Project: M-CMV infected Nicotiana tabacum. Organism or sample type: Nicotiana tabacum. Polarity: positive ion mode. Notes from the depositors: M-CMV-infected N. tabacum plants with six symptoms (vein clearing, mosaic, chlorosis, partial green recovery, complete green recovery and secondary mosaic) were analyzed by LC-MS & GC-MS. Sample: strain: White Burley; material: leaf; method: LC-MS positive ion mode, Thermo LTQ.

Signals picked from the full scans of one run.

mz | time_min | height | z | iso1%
328.0 | 3.62 | 1.5e4 | - | -
466.0 | 3.62 | 1.4e4 | - | -
340.2 | 3.62 | 1.4e4 | - | -
886.2 | 3.62 | 1.4e4 | - | -
311.7 | 3.62 | 1.3e4 | - | -
321.3 | 3.62 | 1.3e4 | - | -
357.3 | 3.63 | 3.3e4 | - | -
295.9 | 3.63 | 3.2e4 | - | -
449.9 | 3.63 | 1.5e4 | - | -
717.7 | 3.63 | 1.3e4 | - | -
432.5 | 3.63 | 1.2e4 | - | -
700.2 | 3.64 | 4.9e4 | 1 | 58
722.5 | 3.64 | 2.2e4 | - | -
297.1 | 3.64 | 2.1e4 | - | -
387.9 | 3.64 | 2.0e4 | - | -
243.1 | 3.64 | 1.8e4 | - | -
716.6 | 3.64 | 1.4e4 | - | -
286.2 | 3.64 | 1.2e4 | - | -
242.1 | 3.64 | 6.0e4 | - | -
225.2 | 3.64 | 4.5e4 | - | -
711.6 | 3.64 | 1.2e4 | 1 | 53
295.4 | 3.66 | 3.9e4 | - | -
750.2 | 3.66 | 3.5e4 | 1 | 51
327.3 | 3.66 | 3.3e4 | - | -
343.3 | 3.66 | 3.2e4 | - | -
300.2 | 3.66 | 2.0e4 | - | -
299.2 | 3.66 | 1.9e4 | - | -
755.6 | 3.66 | 1.8e4 | - | -
246.1 | 3.66 | 1.5e4 | - | -
334.2 | 3.67 | 2.0e4 | - | -
406.1 | 3.68 | 6.5e4 | 1 | 29
147.0 | 3.68 | 2.7e4 | - | -
541.4 | 3.68 | 2.4e4 | 1 | 49
174.1 | 3.68 | 2.4e4 | - | -
148.1 | 3.68 | 2.1e4 | - | -
271.2 | 3.68 | 1.7e4 | - | -
861.5 | 3.68 | 1.7e4 | - | -
411.4 | 3.68 | 5.4e4 | 1 | 27
208.1 | 3.68 | 2.8e4 | - | -
325.3 | 3.68 | 1.7e4 | - | -
485.4 | 3.68 | 1.6e4 | - | -
703.4 | 3.68 | 1.3e4 | - | -
378.2 | 3.69 | 4.5e4 | - | -
845.6 | 3.69 | 3.3e4 | - | -
377.3 | 3.69 | 1.7e4 | - | -
379.3 | 3.70 | 4.4e4 | 1 | 34
434.2 | 3.70 | 1.8e4 | - | -
431.7 | 3.70 | 1.2e4 | - | -
162.0 | 3.71 | 3.3e4 | - | -
686.3 | 3.71 | 3.1e4 | 1 | 69
413.5 | 3.71 | 2.9e4 | - | -
364.3 | 3.71 | 1.9e4 | - | -
145.1 | 3.71 | 2.6e4 | - | -
306.3 | 3.71 | 1.8e4 | - | -
131.1 | 3.71 | 1.8e4 | - | -
408.2 | 3.71 | 1.7e4 | - | -
241.1 | 3.71 | 1.6e4 | - | -
237.2 | 3.71 | 1.5e4 | - | -
468.5 | 3.72 | 3.1e4 | - | -
405.2 | 3.72 | 2.5e4 | - | -
330.2 | 3.72 | 1.7e4 | - | -
511.5 | 3.72 | 1.6e4 | - | -
404.1 | 3.72 | 1.5e4 | - | -
86.3 | 3.73 | 3.4e4 | - | -
468.2 | 3.73 | 2.9e4 | - | -
469.3 | 3.73 | 1.7e4 | - | -
470.2 | 3.73 | 1.7e4 | - | -
871.2 | 3.73 | 1.5e4 | 1 | 61
383.4 | 3.74 | 1.6e4 | - | -
326.2 | 3.74 | 1.3e4 | - | -
98.8 | 3.74 | 2.8e4 | - | -
360.2 | 3.74 | 2.4e4 | - | -
603.7 | 3.74 | 1.3e4 | - | -
473.4 | 3.74 | 1.3e4 | - | -
471.4 | 3.74 | 1.3e4 | - | -
209.1 | 3.75 | 6.5e4 | - | -
105.1 | 3.75 | 5.4e4 | - | -
758.1 | 3.75 | 4.9e4 | - | -
757.4 | 3.75 | 4.6e4 | - | -
386.8 | 3.75 | 3.1e4 | - | -
517.1 | 3.75 | 2.5e4 | - | -
386.2 | 3.75 | 2.4e4 | - | -
455.4 | 3.75 | 2.4e4 | - | -
461.4 | 3.75 | 2.1e4 | - | -
294.2 | 3.75 | 1.8e4 | - | -
385.4 | 3.75 | 1.8e4 | - | -
365.4 | 3.75 | 1.5e4 | - | -
460.6 | 3.75 | 1.3e4 | - | -
539.4 | 3.75 | 1.2e4 | - | -
270.2 | 3.76 | 3.8e4 | - | -
411.4 | 3.76 | 2.1e4 | - | -
275.3 | 3.76 | 1.3e4 | - | -
402.2 | 3.76 | 1.2e4 | - | -
821.3 | 3.76 | 3.6e4 | 1 | 50
401.3 | 3.76 | 2.6e4 | - | -
176.1 | 3.76 | 2.2e4 | - | -
242.2 | 3.76 | 1.9e4 | - | -
472.4 | 3.76 | 1.7e4 | - | -
840.2 | 3.77 | 3.2e4 | - | -
236.1 | 3.78 | 5.6e4 | - | -
84.0 | 3.78 | 4.4e4 | - | -
520.7 | 3.78 | 3.9e4 | - | -
207.1 | 3.78 | 2.5e4 | - | -
119.0 | 3.78 | 2.2e4 | - | -
345.3 | 3.78 | 2.2e4 | - | -
838.7 | 3.78 | 2.1e4 | - | -
215.2 | 3.78 | 1.9e4 | - | -
861.5 | 3.78 | 1.8e4 | 1 | 66
178.1 | 3.78 | 1.7e4 | - | -
257.2 | 3.78 | 1.4e4 | - | -
798.7 | 3.78 | 1.3e4 | 1 | 61
251.5 | 3.78 | 1.2e4 | - | -
91.0 | 3.78 | 6.2e4 | - | -
295.9 | 3.78 | 4.6e4 | - | -
331.3 | 3.78 | 2.1e4 | - | -
241.2 | 3.78 | 2.0e4 | - | -
544.6 | 3.78 | 1.2e4 | - | -
670.2 | 3.78 | 1.2e4 | - | -
362.2 | 3.79 | 2.2e4 | - | -
363.2 | 3.79 | 1.3e4 | - | -
226.1 | 3.80 | 3.3e4 | - | -
285.4 | 3.80 | 2.3e4 | - | -
505.0 | 3.80 | 1.3e4 | - | -
225.1 | 3.81 | 5.1e4 | - | -
285.1 | 3.81 | 2.4e4 | - | -
315.3 | 3.81 | 1.8e4 | - | -
190.0 | 3.81 | 5.2e4 | - | -
321.3 | 3.81 | 5.2e4 | - | -
492.4 | 3.81 | 4.7e4 | - | -
493.4 | 3.81 | 3.3e4 | 1 | 39
214.2 | 3.81 | 1.5e4 | - | -
264.2 | 3.81 | 1.5e4 | - | -
423.2 | 3.82 | 2.5e4 | - | -
322.3 | 3.82 | 1.9e4 | - | -
926.3 | 3.82 | 1.7e4 | - | -
408.3 | 3.82 | 1.4e4 | - | -
282.1 | 3.82 | 1.2e4 | - | -
534.1 | 3.83 | 6.8e4 | 1 | 29
299.0 | 3.83 | 6.6e4 | - | -
168.0 | 3.83 | 5.9e4 | - | -
149.1 | 3.83 | 4.1e4 | - | -
300.1 | 3.83 | 4.0e4 | - | -
92.2 | 3.83 | 3.7e4 | - | -
283.3 | 3.83 | 2.9e4 | - | -
777.4 | 3.83 | 2.7e4 | - | -
170.1 | 3.83 | 2.2e4 | - | -
298.1 | 3.83 | 2.1e4 | - | -
539.3 | 3.83 | 1.8e4 | - | -
312.1 | 3.83 | 1.5e4 | - | -
348.3 | 3.83 | 1.4e4 | - | -
805.6 | 3.84 | 2.5e4 | - | -
313.1 | 3.84 | 2.4e4 | - | -
246.1 | 3.84 | 2.2e4 | - | -
314.2 | 3.84 | 1.8e4 | - | -
687.1 | 3.84 | 1.8e4 | - | -
273.2 | 3.84 | 1.7e4 | - | -
251.0 | 3.84 | 1.7e4 | - | -
233.2 | 3.85 | 3.6e4 | - | -
258.1 | 3.85 | 3.2e4 | - | -
504.0 | 3.85 | 2.7e4 | - | -
241.2 | 3.85 | 1.9e4 | - | -
411.4 | 3.85 | 1.8e4 | - | -
489.4 | 3.85 | 1.6e4 | - | -
177.1 | 3.85 | 1.5e4 | - | -
263.2 | 3.85 | 1.5e4 | - | -
377.2 | 3.86 | 6.6e4 | - | -
376.3 | 3.86 | 4.3e4 | - | -
379.2 | 3.86 | 3.8e4 | 1 | 42
406.2 | 3.86 | 2.8e4 | - | -
383.3 | 3.86 | 2.7e4 | - | -
345.3 | 3.86 | 2.5e4 | - | -
268.1 | 3.86 | 2.2e4 | - | -
382.4 | 3.86 | 2.2e4 | - | -
384.3 | 3.86 | 2.1e4 | - | -
361.4 | 3.86 | 1.9e4 | - | -
346.3 | 3.86 | 1.9e4 | - | -
360.2 | 3.86 | 1.9e4 | - | -
132.0 | 3.86 | 1.8e4 | - | -
381.4 | 3.86 | 1.3e4 | - | -
319.1 | 3.86 | 5.4e4 | 1 | 30
105.1 | 3.86 | 4.6e4 | - | -
259.2 | 3.86 | 3.1e4 | - | -
387.5 | 3.87 | 6.6e4 | - | -
371.1 | 3.87 | 3.5e4 | - | -
188.1 | 3.87 | 2.9e4 | - | -
763.0 | 3.87 | 1.9e4 | - | -
456.4 | 3.87 | 1.5e4 | - | -
446.2 | 3.87 | 1.5e4 | - | -
370.4 | 3.87 | 1.3e4 | - | -
218.0 | 3.88 | 4.0e4 | - | -
445.4 | 3.88 | 3.0e4 | - | -
398.3 | 3.88 | 1.3e4 | - | -
468.0 | 3.89 | 5.2e4 | - | -
451.1 | 3.89 | 4.5e4 | - | -
837.9 | 3.89 | 3.9e4 | - | -
397.3 | 3.89 | 1.9e4 | - | -
821.1 | 3.89 | 5.8e4 | 1 | 60
510.3 | 3.89 | 2.7e4 | 1 | 52
313.3 | 3.89 | 2.7e4 | - | -
472.1 | 3.89 | 2.4e4 | - | -
843.5 | 3.89 | 2.2e4 | 1 | 60
314.3 | 3.89 | 2.1e4 | - | -
336.3 | 3.89 | 1.7e4 | - | -
495.3 | 3.89 | 1.4e4 | 1 | 49
554.4 | 3.89 | 1.2e4 | - | -
116.0 | 3.90 | 4.7e4 | - | -
501.3 | 3.90 | 3.5e4 | 1 | 35
513.2 | 3.90 | 1.9e4 | - | -
956.5 | 3.90 | 1.7e4 | - | -
756.7 | 3.90 | 1.5e4 | - | -
620.1 | 3.91 | 3.4e4 | - | -
850.9 | 3.91 | 2.3e4 | - | -
232.0 | 3.91 | 2.1e4 | - | -
482.5 | 3.91 | 1.8e4 | - | -
415.4 | 3.91 | 1.4e4 | - | -
416.5 | 3.91 | 1.2e4 | - | -
766.9 | 3.91 | 4.3e4 | 1 | 40
410.2 | 3.91 | 1.4e4 | - | -
389.4 | 3.92 | 5.7e4 | - | -
171.1 | 3.92 | 4.6e4 | - | -
390.3 | 3.92 | 2.6e4 | - | -
193.1 | 3.92 | 2.0e4 | - | -
467.4 | 3.92 | 1.9e4 | - | -
518.4 | 3.92 | 1.5e4 | - | -
505.3 | 3.92 | 1.4e4 | - | -
519.3 | 3.93 | 2.1e4 | - | -
805.3 | 3.93 | 1.6e4 | - | -
405.2 | 3.93 | 1.4e4 | - | -
296.9 | 3.93 | 1.3e4 | - | -
319.2 | 3.94 | 5.2e4 | - | -
341.3 | 3.94 | 1.9e4 | - | -
541.2 | 3.94 | 1.4e4 | - | -
557.5 | 3.94 | 1.4e4 | - | -
419.1 | 3.94 | 1.2e4 | - | -
362.2 | 3.94 | 2.9e4 | - | -
476.4 | 3.94 | 2.5e4 | - | -
86.3 | 3.94 | 2.1e4 | - | -
363.2 | 3.94 | 1.8e4 | - | -
414.2 | 3.94 | 1.4e4 | - | -
335.4 | 3.94 | 1.4e4 | - | -
478.1 | 3.94 | 1.3e4 | - | -
351.0 | 3.96 | 2.7e4 | - | -
356.3 | 3.96 | 2.6e4 | - | -
355.3 | 3.96 | 2.2e4 | - | -
357.3 | 3.96 | 1.9e4 | - | -
352.1 | 3.96 | 1.3e4 | - | -
211.1 | 3.96 | 4.4e4 | - | -
333.2 | 3.96 | 2.3e4 | - | -
361.3 | 3.96 | 1.4e4 | - | -
359.4 | 3.96 | 1.4e4 | - | -
293.2 | 3.96 | 1.4e4 | - | -
837.3 | 3.96 | 1.2e4 | - | -
238.2 | 3.97 | 3.0e4 | - | -
463.4 | 3.97 | 2.0e4 | - | -
255.2 | 3.97 | 1.7e4 | - | -
367.4 | 3.97 | 1.5e4 | - | -
495.9 | 3.97 | 1.5e4 | - | -
798.5 | 3.97 | 1.3e4 | - | -
442.3 | 3.97 | 1.3e4 | - | -
218.2 | 3.98 | 5.2e4 | - | -
524.3 | 3.98 | 1.7e4 | - | -
489.6 | 3.98 | 1.6e4 | - | -
880.2 | 3.98 | 1.3e4 | - | -
303.3 | 3.99 | 6.5e4 | - | -
526.6 | 3.99 | 1.3e4 | - | -
603.1 | 3.99 | 5.5e4 | - | -
604.2 | 3.99 | 4.8e4 | 1 | 57
777.4 | 3.99 | 2.0e4 | 1 | 46
528.0 | 3.99 | 1.5e4 | - | -
300.2 | 4.00 | 5.2e4 | - | -
323.3 | 4.00 | 3.2e4 | - | -
473.7 | 4.00 | 2.8e4 | - | -
401.3 | 4.00 | 2.2e4 | - | -
602.0 | 4.00 | 2.2e4 | - | -
527.5 | 4.00 | 2.1e4 | - | -
294.2 | 4.00 | 1.9e4 | - | -
494.1 | 4.00 | 1.8e4 | - | -
404.3 | 4.00 | 1.5e4 | - | -
290.1 | 4.00 | 1.2e4 | - | -
173.1 | 4.01 | 6.0e4 | - | -
212.0 | 4.01 | 4.0e4 | - | -
221.3 | 4.01 | 3.5e4 | - | -
242.1 | 4.01 | 3.0e4 | - | -
317.3 | 4.01 | 2.4e4 | - | -
464.7 | 4.01 | 1.3e4 | - | -
579.9 | 4.01 | 1.3e4 | - | -
523.7 | 4.01 | 1.5e4 | - | -
287.0 | 4.02 | 4.3e4 | - | -
413.4 | 4.02 | 3.9e4 | 1 | 31
366.3 | 4.02 | 2.7e4 | - | -
408.3 | 4.02 | 2.4e4 | 1 | 31
838.5 | 4.02 | 1.8e4 | - | -
511.5 | 4.02 | 1.7e4 | - | -
456.3 | 4.02 | 1.3e4 | - | -
169.1 | 4.03 | 5.0e4 | - | -
282.1 | 4.03 | 3.6e4 | - | -
247.1 | 4.03 | 3.2e4 | - | -
313.2 | 4.03 | 2.7e4 | - | -
226.2 | 4.03 | 2.2e4 | - | -
307.3 | 4.03 | 1.4e4 | - | -
346.2 | 4.04 | 4.6e4 | 1 | 38
536.2 | 4.04 | 2.7e4 | - | -
380.3 | 4.04 | 1.3e4 | - | -
476.8 | 4.05 | 2.2e4 | - | -
230.1 | 4.05 | 1.8e4 | - | -
476.1 | 4.05 | 6.3e4 | - | -
246.1 | 4.05 | 4.0e4 | - | -
526.2 | 4.05 | 1.4e4 | - | -
441.5 | 4.05 | 1.4e4 | - | -
474.6 | 4.05 | 1.4e4 | - | -
515.4 | 4.05 | 1.2e4 | - | -
475.3 | 4.06 | 4.1e4 | - | -
876.2 | 4.06 | 2.5e4 | 1 | 61
519.1 | 4.06 | 1.5e4 | - | -
700.4 | 4.06 | 1.4e4 | - | -
454.2 | 4.06 | 1.3e4 | 1 | 42
861.5 | 4.06 | 1.2e4 | 1 | 83
539.4 | 4.07 | 1.9e4 | 1 | 56
867.4 | 4.07 | 1.3e4 | 1 | 73
458.5 | 4.07 | 1.2e4 | - | -
192.1 | 4.07 | 2.9e4 | - | -
534.3 | 4.07 | 2.2e4 | 1 | 42
308.1 | 4.08 | 5.9e4 | - | -
392.2 | 4.09 | 3.9e4 | 1 | 41
483.5 | 4.09 | 1.6e4 | - | -
406.2 | 4.09 | 1.5e4 | - | -
397.3 | 4.09 | 1.5e4 | - | -
243.3 | 4.11 | 1.8e4 | - | -
244.1 | 4.12 | 6.5e4 | 1 | 19
839.7 | 4.12 | 5.6e4 | - | -
242.1 | 4.12 | 3.8e4 | - | -
235.1 | 4.12 | 3.4e4 | - | -
268.1 | 4.12 | 3.2e4 | - | -
269.2 | 4.12 | 2.9e4 | - | -
249.2 | 4.12 | 2.8e4 | - | -
273.3 | 4.12 | 1.8e4 | - | -
266.2 | 4.12 | 1.5e4 | - | -
469.3 | 4.12 | 1.4e4 | 1 | 50
463.3 | 4.12 | 1.3e4 | - | -
644.6 | 4.12 | 1.3e4 | - | -
270.2 | 4.12 | 1.3e4 | - | -
267.2 | 4.12 | 1.2e4 | - | -
105.1 | 4.13 | 5.0e4 | - | -
315.3 | 4.13 | 1.4e4 | - | -
298.2 | 4.13 | 1.3e4 | - | -
191.1 | 4.13 | 5.2e4 | - | -
124.0 | 4.13 | 5.1e4 | - | -
294.3 | 4.13 | 2.7e4 | - | -
208.1 | 4.13 | 2.7e4 | - | -
296.5 | 4.13 | 1.8e4 | - | -
345.3 | 4.13 | 1.3e4 | - | -
80.2 | 4.14 | 1.6e4 | - | -
82.4 | 4.14 | 1.5e4 | - | -
627.8 | 4.14 | 1.3e4 | - | -
628.3 | 4.15 | 1.7e4 | 1 | 37
492.4 | 4.15 | 1.5e4 | - | -
363.3 | 4.16 | 2.4e4 | - | -
251.2 | 4.16 | 2.3e4 | - | -
493.4 | 4.16 | 1.4e4 | - | -
364.3 | 4.16 | 1.3e4 | - | -
115.0 | 4.16 | 2.1e4 | - | -
305.2 | 4.17 | 4.2e4 | - | -
525.5 | 4.17 | 2.6e4 | 1 | 53
231.2 | 4.17 | 2.2e4 | - | -
462.1 | 4.17 | 1.6e4 | - | -
565.5 | 4.17 | 1.4e4 | 1 | 50
436.2 | 4.17 | 1.4e4 | - | -
532.3 | 4.17 | 1.2e4 | - | -
294.0 | 4.18 | 6.3e4 | - | -
309.2 | 4.18 | 4.7e4 | - | -
520.1 | 4.18 | 4.3e4 | 1 | 35
389.3 | 4.18 | 3.6e4 | - | -
295.1 | 4.18 | 3.3e4 | - | -
216.2 | 4.18 | 3.1e4 | - | -
752.1 | 4.18 | 3.1e4 | 1 | 38
390.4 | 4.18 | 3.0e4 | - | -
969.0 | 4.18 | 2.4e4 | - | -
757.6 | 4.18 | 2.2e4 | - | -
498.9 | 4.18 | 2.1e4 | - | -
827.5 | 4.18 | 1.9e4 | 1 | 77
821.7 | 4.18 | 1.9e4 | - | -
299.2 | 4.18 | 1.9e4 | - | -
101.0 | 4.18 | 1.7e4 | - | -
331.3 | 4.18 | 1.6e4 | - | -
340.2 | 4.18 | 1.4e4 | - | -
805.3 | 4.19 | 6.1e4 | 1 | 35
353.3 | 4.19 | 5.2e4 | 1 | 31
241.1 | 4.19 | 4.4e4 | - | -
499.5 | 4.19 | 2.6e4 | - | -
505.4 | 4.19 | 2.6e4 | - | -
500.1 | 4.19 | 2.2e4 | - | -
143.1 | 4.19 | 2.0e4 | - | -
238.1 | 4.19 | 1.8e4 | - | -
611.5 | 4.19 | 1.6e4 | - | -
605.9 | 4.19 | 3.2e4 | 1 | 44
591.2 | 4.21 | 6.1e4 | - | -
836.6 | 4.21 | 3.0e4 | - | -
555.4 | 4.21 | 1.9e4 | - | -
537.1 | 4.21 | 1.4e4 | - | -
642.5 | 4.21 | 1.4e4 | - | -
